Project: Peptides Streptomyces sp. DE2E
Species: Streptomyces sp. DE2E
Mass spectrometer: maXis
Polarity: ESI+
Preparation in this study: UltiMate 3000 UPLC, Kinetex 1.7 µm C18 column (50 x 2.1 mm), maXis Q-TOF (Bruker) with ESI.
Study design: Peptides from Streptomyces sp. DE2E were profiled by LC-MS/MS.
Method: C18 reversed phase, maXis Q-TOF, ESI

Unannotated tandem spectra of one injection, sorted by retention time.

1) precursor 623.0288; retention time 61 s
[118.011, 13]
[206.955, 11]
[226.976, 13]
[227.932, 13]
[245.945, 23]
[247.924, 14]
[248.985, 20]
[285.913, 10]
[289.947, 19]
[291.938, 17]
[292.939, 12]
[309.949, 13]
[311.965, 11]
[331.953, 32]
[333.944, 11]
[351.968, 28]
[352.033, 11]
[352.862, 13]
[352.920, 12]
[353.912, 10]
[391.985, 11]
[393.966, 30]
[413.930, 11]
[413.974, 44]
[415.872, 15]
[415.964, 17]
[455.991, 28]
[475.983, 24]
[477.890, 14]
[477.990, 49]
[495.997, 12]
[539.995, 100]
[541.033, 15]
[558.008, 24]
[560.048, 14]
[623.020, 77]

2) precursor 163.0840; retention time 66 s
[116.048, 6]
[116.967, 5]
[117.052, 9]
[120.044, 40]
[120.084, 6]
[121.018, 5]
[121.050, 25]
[123.057, 5]
[136.063, 8]
[136.944, 5]
[139.017, 7]
[144.044, 6]
[144.060, 6]
[146.062, 11]
[161.076, 15]
[163.082, 100]

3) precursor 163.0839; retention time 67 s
[110.054, 4]
[117.064, 7]
[118.058, 4]
[119.042, 6]
[120.000, 5]
[120.045, 41]
[120.084, 9]
[121.052, 10]
[122.045, 4]
[130.040, 4]
[135.063, 4]
[141.035, 7]
[143.041, 6]
[144.027, 7]
[145.051, 13]
[161.059, 18]
[161.080, 10]
[163.083, 100]

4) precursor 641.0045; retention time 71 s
[211.115, 34]
[328.845, 31]
[332.810, 44]
[412.853, 32]
[420.078, 34]
[474.867, 36]
[486.456, 28]
[530.798, 28]
[532.912, 30]
[601.986, 100]
[602.031, 74]
[603.012, 35]

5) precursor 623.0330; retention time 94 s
[204.975, 4]
[245.939, 4]
[269.937, 4]
[287.949, 5]
[289.942, 7]
[290.924, 5]
[291.938, 4]
[311.952, 4]
[329.958, 6]
[331.955, 15]
[333.950, 4]
[349.968, 4]
[351.961, 10]
[353.956, 6]
[373.968, 5]
[393.969, 23]
[394.975, 3]
[395.965, 4]
[411.984, 3]
[413.977, 14]
[415.973, 16]
[455.988, 21]
[457.983, 6]
[475.994, 21]
[476.997, 3]
[477.990, 41]
[478.985, 6]
[540.007, 100]
[541.012, 12]
[558.014, 34]
[559.028, 4]
[623.034, 90]

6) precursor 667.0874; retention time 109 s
[145.999, 3]
[168.004, 3]
[206.975, 4]
[244.981, 4]
[245.938, 3]
[260.902, 3]
[287.949, 4]
[290.927, 3]
[291.930, 3]
[303.025, 4]
[354.944, 4]
[367.988, 4]
[373.965, 4]
[393.960, 3]
[413.965, 5]
[415.960, 5]
[436.906, 3]
[452.899, 4]
[540.017, 8]
[541.013, 5]
[601.997, 3]
[621.711, 5]
[621.810, 7]
[621.876, 10]
[622.030, 100]
[623.016, 10]
[623.044, 14]
[623.902, 3]

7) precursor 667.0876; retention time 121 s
[186.962, 5]
[213.075, 4]
[250.892, 3]
[258.811, 4]
[294.914, 4]
[302.814, 3]
[308.766, 3]
[311.963, 3]
[322.888, 4]
[325.087, 3]
[337.950, 4]
[347.950, 3]
[348.772, 4]
[350.968, 3]
[353.949, 5]
[438.775, 5]
[442.696, 3]
[460.918, 4]
[471.007, 4]
[477.024, 3]
[477.990, 9]
[495.952, 5]
[524.938, 3]
[525.779, 3]
[539.964, 4]
[540.004, 13]
[557.976, 6]
[619.477, 3]
[621.841, 10]
[621.909, 13]
[622.022, 100]
[623.032, 21]
[624.003, 4]
[624.995, 4]

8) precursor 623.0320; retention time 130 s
[125.991, 3]
[245.938, 3]
[248.982, 4]
[267.942, 3]
[269.937, 5]
[287.951, 6]
[289.942, 6]
[290.927, 4]
[291.940, 5]
[309.954, 3]
[311.952, 4]
[329.961, 4]
[331.952, 12]
[333.951, 6]
[351.960, 8]
[352.940, 4]
[353.955, 5]
[373.964, 5]
[391.978, 4]
[393.973, 25]
[395.971, 4]
[413.978, 20]
[415.972, 18]
[416.956, 4]
[455.987, 25]
[457.986, 6]
[475.995, 24]
[476.999, 3]
[477.989, 37]
[478.990, 5]
[540.006, 100]
[541.006, 12]
[558.017, 34]
[559.022, 4]
[623.031, 88]

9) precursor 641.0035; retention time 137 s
[207.970, 19]
[233.130, 18]
[248.967, 21]
[258.936, 15]
[267.098, 17]
[306.914, 19]
[373.153, 16]
[422.091, 24]
[426.900, 19]
[438.749, 17]
[519.996, 16]
[593.125, 20]
[601.961, 25]
[602.022, 100]
[603.032, 40]
[640.998, 30]

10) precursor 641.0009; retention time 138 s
[164.921, 31]
[168.008, 26]
[256.865, 26]
[262.009, 36]
[323.086, 20]
[351.144, 23]
[354.740, 28]
[409.819, 26]
[412.843, 21]
[442.895, 22]
[581.992, 39]
[601.931, 29]
[602.014, 100]
[603.032, 50]

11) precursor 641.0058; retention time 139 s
[284.827, 23]
[294.906, 19]
[310.998, 24]
[321.010, 23]
[349.967, 27]
[354.985, 20]
[371.168, 25]
[396.710, 24]
[414.010, 24]
[453.778, 22]
[455.993, 18]
[460.993, 18]
[473.924, 30]
[477.982, 21]
[494.939, 23]
[498.922, 19]
[498.993, 20]
[517.937, 18]
[540.003, 24]
[602.022, 100]
[603.030, 19]
[619.981, 21]
[621.968, 41]

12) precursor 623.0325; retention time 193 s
[125.991, 5]
[204.972, 5]
[245.934, 4]
[248.981, 4]
[269.938, 5]
[287.950, 5]
[289.946, 6]
[290.005, 3]
[290.929, 5]
[291.939, 5]
[311.951, 5]
[329.959, 4]
[331.905, 3]
[331.955, 15]
[333.947, 4]
[351.961, 11]
[353.954, 4]
[354.940, 3]
[373.965, 4]
[393.970, 25]
[395.967, 5]
[411.982, 4]
[413.977, 18]
[414.972, 3]
[415.972, 15]
[416.962, 3]
[455.986, 20]
[457.978, 7]
[475.994, 23]
[477.988, 40]
[478.987, 4]
[540.005, 100]
[541.008, 10]
[558.019, 34]
[559.025, 4]
[623.033, 75]

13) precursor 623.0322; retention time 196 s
[125.993, 5]
[204.972, 3]
[206.970, 3]
[245.933, 4]
[267.940, 3]
[269.937, 4]
[287.948, 4]
[289.941, 9]
[290.928, 5]
[291.937, 3]
[292.923, 4]
[309.954, 4]
[329.961, 4]
[331.952, 18]
[333.950, 4]
[349.966, 3]
[351.960, 9]
[353.954, 6]
[371.970, 3]
[373.963, 5]
[391.970, 3]
[393.971, 27]
[395.961, 5]
[413.978, 17]
[414.970, 3]
[415.970, 15]
[455.988, 24]
[457.983, 6]
[475.992, 23]
[477.989, 44]
[478.987, 5]
[540.006, 100]
[541.010, 12]
[558.017, 31]
[559.022, 4]
[623.031, 70]

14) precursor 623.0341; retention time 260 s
[125.990, 4]
[204.979, 4]
[247.935, 4]
[269.936, 4]
[287.950, 5]
[289.940, 7]
[290.924, 4]
[291.938, 4]
[329.956, 4]
[331.954, 15]
[333.951, 6]
[349.965, 4]
[351.961, 11]
[352.944, 4]
[353.955, 7]
[373.968, 5]
[393.972, 25]
[395.965, 4]
[411.981, 4]
[413.973, 13]
[415.972, 13]
[416.967, 3]
[455.989, 22]
[457.986, 7]
[475.991, 22]
[476.991, 3]
[477.988, 42]
[478.992, 6]
[540.005, 100]
[541.011, 13]
[558.016, 35]
[559.028, 5]
[623.031, 88]

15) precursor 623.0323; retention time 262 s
[125.993, 4]
[245.935, 4]
[248.982, 3]
[269.933, 3]
[274.930, 3]
[287.950, 6]
[289.941, 6]
[290.935, 4]
[291.941, 3]
[309.953, 3]
[311.949, 3]
[331.953, 13]
[333.949, 3]
[349.961, 4]
[351.961, 9]
[352.936, 5]
[353.959, 6]
[371.964, 4]
[373.961, 6]
[393.967, 27]
[395.965, 5]
[411.985, 4]
[413.973, 15]
[414.960, 4]
[415.972, 14]
[416.958, 3]
[455.988, 21]
[457.978, 7]
[475.995, 27]
[477.989, 39]
[478.974, 5]
[540.006, 100]
[541.010, 11]
[558.019, 37]
[559.019, 6]
[623.031, 85]

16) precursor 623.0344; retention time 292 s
[247.931, 3]
[248.978, 4]
[269.936, 5]
[287.948, 5]
[289.946, 9]
[290.931, 3]
[291.935, 5]
[311.955, 3]
[329.960, 5]
[331.955, 11]
[333.946, 6]
[351.958, 10]
[352.946, 5]
[353.954, 5]
[354.943, 3]
[373.968, 4]
[391.972, 4]
[393.970, 27]
[394.960, 3]
[395.971, 7]
[413.978, 16]
[415.973, 15]
[416.952, 4]
[455.987, 23]
[457.978, 6]
[475.992, 23]
[476.988, 3]
[477.988, 37]
[478.990, 5]
[540.006, 100]
[541.012, 13]
[558.014, 35]
[559.023, 3]
[623.029, 94]

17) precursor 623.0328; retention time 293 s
[125.991, 3]
[204.976, 4]
[245.935, 5]
[247.929, 3]
[267.939, 3]
[269.933, 6]
[274.931, 4]
[287.947, 5]
[289.941, 9]
[290.932, 6]
[291.935, 5]
[292.923, 5]
[311.949, 5]
[329.959, 5]
[331.950, 12]
[333.945, 3]
[351.957, 10]
[352.941, 4]
[353.956, 6]
[373.960, 5]
[391.974, 3]
[393.968, 22]
[395.964, 4]
[413.976, 14]
[415.969, 14]
[455.989, 19]
[457.988, 5]
[475.996, 22]
[477.989, 38]
[478.987, 4]
[540.005, 100]
[541.009, 12]
[558.016, 30]
[559.027, 4]
[602.022, 3]
[623.031, 72]

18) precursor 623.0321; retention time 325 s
[125.990, 4]
[204.976, 7]
[245.933, 4]
[248.979, 3]
[269.937, 3]
[287.947, 4]
[289.941, 6]
[290.933, 3]
[291.938, 5]
[309.948, 3]
[329.959, 5]
[331.951, 11]
[333.950, 3]
[349.962, 3]
[351.956, 7]
[352.940, 3]
[353.960, 5]
[373.962, 4]
[391.976, 4]
[393.970, 23]
[395.962, 4]
[411.982, 3]
[413.980, 15]
[414.955, 3]
[415.972, 14]
[416.964, 4]
[455.987, 19]
[457.983, 5]
[475.992, 23]
[477.989, 36]
[478.991, 5]
[494.004, 3]
[540.005, 100]
[541.006, 10]
[558.019, 29]
[623.030, 77]

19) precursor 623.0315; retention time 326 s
[125.993, 4]
[267.943, 3]
[269.935, 5]
[287.946, 6]
[289.943, 7]
[290.925, 6]
[291.940, 5]
[292.916, 4]
[329.959, 6]
[331.954, 11]
[333.950, 5]
[349.966, 3]
[351.955, 12]
[352.944, 6]
[353.949, 7]
[371.959, 3]
[373.959, 5]
[391.973, 7]
[393.971, 27]
[395.966, 6]
[411.983, 4]
[413.979, 22]
[415.972, 17]
[416.955, 4]
[455.990, 20]
[457.981, 8]
[475.994, 22]
[477.991, 54]
[478.986, 7]
[494.001, 5]
[496.001, 3]
[540.004, 100]
[541.013, 14]
[558.018, 33]
[559.016, 4]
[623.031, 84]

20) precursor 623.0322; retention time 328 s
[245.936, 4]
[274.935, 6]
[287.947, 7]
[289.943, 9]
[290.929, 5]
[291.941, 7]
[292.915, 4]
[309.951, 5]
[329.960, 4]
[331.949, 13]
[333.949, 5]
[349.960, 4]
[351.958, 8]
[352.941, 4]
[353.944, 4]
[371.970, 4]
[373.959, 5]
[391.972, 4]
[393.967, 25]
[395.964, 5]
[411.986, 5]
[413.979, 16]
[414.971, 4]
[415.971, 15]
[416.968, 5]
[455.989, 20]
[457.001, 4]
[457.987, 7]
[475.995, 22]
[477.990, 36]
[478.992, 5]
[540.008, 100]
[541.006, 13]
[558.018, 34]
[559.026, 4]
[623.032, 79]

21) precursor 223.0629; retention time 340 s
[132.957, 25]
[150.071, 24]
[153.082, 19]
[165.096, 22]
[165.987, 25]
[168.114, 18]
[169.029, 75]
[171.014, 19]
[185.009, 23]
[190.959, 19]
[191.006, 47]
[191.970, 17]
[196.984, 37]
[198.987, 36]
[207.030, 100]
[208.037, 61]
[209.011, 56]

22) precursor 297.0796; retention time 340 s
[121.078, 5]
[133.061, 4]
[162.064, 5]
[177.079, 5]
[181.159, 5]
[208.035, 6]
[209.010, 5]
[210.995, 5]
[225.001, 5]
[225.043, 37]
[226.045, 14]
[227.005, 11]
[227.032, 8]
[228.998, 7]
[247.012, 14]
[247.105, 9]
[248.096, 5]
[248.985, 5]
[256.986, 5]
[265.023, 24]
[266.024, 8]
[266.898, 5]
[267.000, 91]
[267.964, 10]
[267.997, 24]
[268.982, 9]
[269.002, 10]
[275.252, 5]
[279.990, 6]
[281.052, 41]
[282.069, 9]
[282.947, 6]
[283.026, 100]
[284.030, 40]
[285.024, 23]
[286.027, 5]

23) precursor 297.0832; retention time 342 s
[95.053, 8]
[109.102, 5]
[120.975, 4]
[128.045, 4]
[146.103, 5]
[178.015, 4]
[195.071, 4]
[207.035, 4]
[208.039, 5]
[224.946, 4]
[225.039, 22]
[227.029, 12]
[229.000, 8]
[230.001, 4]
[235.772, 5]
[242.999, 4]
[247.011, 6]
[248.981, 4]
[249.961, 4]
[259.206, 4]
[264.989, 4]
[265.023, 11]
[266.036, 11]
[266.899, 4]
[266.927, 5]
[266.993, 51]
[267.927, 4]
[268.005, 14]
[269.007, 5]
[281.050, 26]
[282.054, 6]
[283.029, 100]
[284.033, 27]
[285.027, 33]
[291.060, 4]

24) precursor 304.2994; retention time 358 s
[118.076, 4]
[122.034, 2]
[129.040, 3]
[173.020, 2]
[194.134, 2]
[212.237, 100]
[213.241, 19]
[243.160, 2]
[256.869, 3]
[263.089, 2]
[273.081, 2]
[279.111, 2]
[281.016, 2]
[288.208, 3]
[302.311, 3]
[304.299, 58]

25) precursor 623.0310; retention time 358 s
[168.001, 4]
[204.975, 3]
[247.936, 4]
[267.938, 3]
[269.933, 4]
[287.945, 4]
[289.943, 7]
[290.930, 4]
[291.937, 5]
[311.947, 3]
[329.952, 5]
[331.951, 12]
[333.949, 4]
[349.955, 3]
[351.961, 10]
[352.950, 4]
[353.952, 5]
[373.965, 6]
[393.969, 24]
[395.962, 3]
[413.974, 14]
[414.961, 3]
[415.973, 14]
[416.953, 3]
[455.988, 17]
[457.986, 5]
[475.994, 21]
[477.987, 37]
[478.985, 5]
[540.007, 100]
[541.007, 10]
[558.016, 35]
[559.011, 3]
[623.033, 74]

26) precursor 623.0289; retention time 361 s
[204.970, 5]
[245.931, 4]
[247.931, 4]
[269.930, 4]
[287.948, 8]
[289.945, 13]
[290.925, 5]
[291.941, 5]
[292.925, 4]
[311.949, 6]
[329.959, 7]
[331.956, 12]
[332.941, 4]
[333.944, 4]
[349.963, 4]
[351.961, 8]
[353.956, 6]
[371.971, 4]
[373.960, 5]
[391.977, 5]
[393.970, 25]
[395.967, 6]
[396.953, 4]
[411.980, 5]
[413.975, 15]
[415.976, 18]
[416.958, 5]
[455.987, 21]
[457.980, 13]
[475.995, 25]
[477.987, 42]
[478.987, 5]
[540.006, 100]
[541.007, 8]
[558.015, 33]
[623.031, 62]

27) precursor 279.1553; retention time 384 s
[95.086, 5]
[98.033, 6]
[105.074, 14]
[121.013, 4]
[121.028, 7]
[147.048, 4]
[147.121, 6]
[149.022, 100]
[150.024, 20]
[161.101, 6]
[165.050, 4]
[167.055, 6]
[190.085, 6]
[191.065, 4]
[197.134, 5]
[216.884, 5]
[218.110, 5]
[220.897, 5]
[233.148, 4]
[240.269, 4]
[262.090, 6]

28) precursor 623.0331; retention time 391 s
[125.990, 5]
[168.000, 5]
[204.975, 7]
[245.937, 5]
[248.982, 5]
[269.936, 6]
[274.933, 4]
[287.944, 6]
[289.944, 10]
[290.925, 8]
[291.938, 6]
[292.923, 4]
[329.956, 6]
[331.951, 14]
[333.949, 7]
[351.960, 12]
[353.949, 7]
[371.971, 4]
[373.954, 4]
[393.972, 27]
[394.969, 6]
[395.967, 4]
[411.973, 4]
[413.974, 20]
[415.974, 23]
[416.961, 5]
[435.989, 4]
[455.986, 20]
[457.986, 10]
[475.994, 29]
[477.993, 44]
[478.988, 9]
[540.006, 100]
[541.007, 17]
[558.013, 36]
[623.031, 86]

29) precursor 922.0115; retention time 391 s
[140.063, 1]
[211.085, 2]
[225.027, 2]
[229.118, 1]
[250.148, 1]
[256.842, 1]
[265.118, 2]
[301.142, 3]
[305.252, 2]
[317.183, 1]
[347.002, 1]
[403.961, 1]
[425.196, 1]
[431.967, 2]
[453.818, 1]
[580.533, 1]
[601.679, 1]
[602.205, 1]
[611.009, 1]
[663.907, 1]
[677.953, 1]
[677.998, 2]
[678.948, 2]
[682.773, 1]
[707.061, 2]
[789.946, 2]
[790.020, 2]
[922.006, 100]

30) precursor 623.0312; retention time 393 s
[125.994, 5]
[204.973, 5]
[245.935, 5]
[247.930, 4]
[267.939, 5]
[269.939, 10]
[274.929, 4]
[285.945, 4]
[287.951, 7]
[289.945, 11]
[290.926, 4]
[291.936, 6]
[311.945, 4]
[329.958, 7]
[331.956, 17]
[333.950, 6]
[351.963, 14]
[352.957, 4]
[353.960, 7]
[373.968, 4]
[391.977, 6]
[393.969, 34]
[395.971, 6]
[413.977, 19]
[414.967, 4]
[415.976, 15]
[455.984, 20]
[457.985, 9]
[475.994, 26]
[477.989, 47]
[478.979, 6]
[540.006, 100]
[541.007, 11]
[558.014, 28]
[559.020, 4]
[623.033, 94]

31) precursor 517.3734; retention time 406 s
[100.946, 5]
[157.114, 6]
[182.127, 8]
[190.988, 5]
[193.070, 6]
[206.037, 5]
[217.038, 5]
[268.809, 5]
[345.050, 6]
[346.836, 6]
[387.239, 7]
[517.367, 100]

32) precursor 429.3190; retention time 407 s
[107.047, 6]
[115.031, 4]
[119.085, 3]
[157.007, 3]
[177.106, 5]
[186.090, 3]
[208.851, 4]
[239.112, 3]
[272.844, 4]
[274.989, 4]
[278.985, 3]
[284.850, 4]
[311.018, 3]
[429.315, 100]

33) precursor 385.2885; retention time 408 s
[143.013, 5]
[158.080, 6]
[176.035, 5]
[183.054, 5]
[213.042, 4]
[227.104, 4]
[277.041, 4]
[283.060, 4]
[297.249, 5]
[325.047, 4]
[328.180, 5]
[332.204, 4]
[340.004, 4]
[340.367, 4]
[344.130, 6]
[385.294, 100]

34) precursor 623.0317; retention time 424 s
[246.926, 4]
[269.936, 6]
[274.934, 5]
[287.945, 5]
[289.938, 7]
[290.926, 7]
[291.937, 5]
[292.925, 5]
[311.947, 4]
[329.958, 7]
[331.952, 16]
[333.948, 6]
[351.957, 14]
[352.940, 5]
[353.952, 9]
[354.944, 5]
[373.967, 6]
[391.971, 4]
[393.972, 29]
[395.965, 9]
[413.974, 19]
[414.965, 5]
[415.973, 13]
[455.988, 22]
[457.988, 8]
[475.995, 31]
[477.991, 37]
[478.995, 6]
[540.007, 100]
[541.011, 14]
[542.004, 5]
[558.017, 35]
[559.026, 5]
[602.029, 4]
[620.450, 5]
[623.030, 78]

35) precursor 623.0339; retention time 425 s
[125.992, 5]
[204.976, 8]
[227.992, 3]
[247.933, 4]
[274.936, 4]
[287.940, 5]
[289.942, 9]
[290.927, 9]
[291.939, 5]
[292.930, 4]
[311.941, 4]
[329.956, 3]
[331.950, 13]
[333.958, 4]
[351.962, 8]
[352.938, 6]
[353.956, 6]
[373.960, 7]
[391.974, 5]
[393.967, 30]
[394.964, 4]
[395.966, 4]
[411.982, 4]
[413.975, 10]
[415.972, 15]
[455.982, 21]
[457.983, 9]
[475.994, 31]
[477.011, 4]
[477.989, 45]
[478.950, 4]
[478.983, 7]
[540.006, 100]
[541.007, 16]
[558.013, 32]
[623.031, 78]

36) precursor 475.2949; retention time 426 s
[141.056, 3]
[175.017, 4]
[179.080, 3]
[189.166, 3]
[210.046, 2]
[251.046, 100]
[252.047, 12]
[253.050, 5]
[269.037, 4]
[307.041, 3]
[307.107, 90]
[308.116, 21]
[363.110, 6]
[363.173, 36]
[364.171, 15]
[365.126, 2]
[390.064, 2]

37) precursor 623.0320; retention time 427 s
[204.973, 6]
[245.938, 4]
[267.935, 4]
[269.929, 7]
[274.932, 5]
[287.948, 7]
[289.947, 8]
[290.003, 4]
[290.921, 5]
[291.939, 6]
[292.922, 5]
[309.933, 4]
[311.953, 5]
[329.958, 5]
[331.956, 10]
[351.959, 14]
[353.950, 6]
[354.939, 5]
[371.965, 5]
[373.966, 5]
[393.965, 28]
[395.966, 5]
[413.974, 17]
[415.977, 18]
[416.954, 6]
[455.991, 22]
[457.991, 6]
[475.992, 24]
[477.992, 43]
[478.984, 8]
[496.007, 4]
[540.002, 100]
[541.015, 13]
[558.018, 41]
[559.021, 7]
[623.030, 84]

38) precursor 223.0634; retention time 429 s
[102.945, 22]
[109.101, 22]
[163.064, 20]
[171.020, 16]
[175.945, 16]
[175.989, 19]
[177.964, 26]
[181.068, 14]
[182.989, 14]
[190.998, 58]
[194.003, 16]
[198.078, 17]
[207.036, 77]
[209.013, 100]
[210.008, 17]
[211.015, 20]
[213.221, 18]
[214.989, 16]
[215.976, 14]

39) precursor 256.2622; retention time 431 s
[117.103, 6]
[129.117, 7]
[130.116, 5]
[135.120, 8]
[139.120, 5]
[162.015, 5]
[186.185, 5]
[197.123, 9]
[217.013, 5]
[256.262, 100]

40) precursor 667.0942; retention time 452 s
[104.055, 7]
[184.879, 5]
[217.077, 5]
[243.850, 6]
[282.850, 6]
[289.914, 7]
[311.301, 14]
[348.986, 5]
[379.190, 5]
[415.960, 6]
[456.005, 6]
[477.987, 14]
[486.800, 6]
[493.740, 7]
[523.932, 5]
[524.465, 6]
[539.962, 9]
[558.021, 6]
[621.966, 20]
[622.025, 100]
[623.012, 11]
[623.049, 13]
[624.008, 5]
